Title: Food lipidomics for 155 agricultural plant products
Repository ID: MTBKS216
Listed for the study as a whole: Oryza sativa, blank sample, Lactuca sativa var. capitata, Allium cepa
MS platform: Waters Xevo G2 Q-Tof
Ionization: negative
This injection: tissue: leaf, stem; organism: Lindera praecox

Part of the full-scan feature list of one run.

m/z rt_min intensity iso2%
676.372 1.33 2.3e2 -
490.131 1.33 1.6e2 -
219.842 1.33 6.3e2 -
303.933 1.33 1.9e2 -
221.829 1.33 1.6e2 -
493.253 1.34 1.5e2 -
158.973 1.35 2.8e2 -
142.882 1.35 1.8e2 -
629.204 1.35 2.0e2 -
871.472 1.36 4.2e2 -
274.154 1.36 4.1e2 -
160.843 1.36 4.0e2 -
322.711 1.36 3.8e2 -
739.366 1.36 1.9e2 -
563.323 1.37 3.0e2 -
261.892 1.37 2.2e2 -
109.040 1.37 6.9e2 -
299.195 1.37 1.6e2 -
144.882 1.37 3.0e2 -
121.037 1.37 1.5e2 -
302.186 1.38 2.9e2 -
195.813 1.38 2.4e2 -
889.478 1.38 2.0e2 -
722.370 1.39 3.6e2 -
137.009 1.39 1.5e2 -
187.859 1.39 2.2e2 -
539.332 1.39 1.8e2 -
627.211 1.40 1.9e2 -
567.254 1.40 1.8e2 -
162.840 1.40 4.1e2 -
723.364 1.40 2.1e2 -
121.041 1.40 1.7e2 -
130.036 1.40 1.5e2 -
109.039 1.41 5.1e2 -
197.805 1.41 3.6e2 -
158.976 1.41 5.6e2 -
191.054 1.41 2.1e2 -
690.226 1.42 1.6e2 -
871.476 1.42 5.4e2 -
144.879 1.42 1.9e2 -
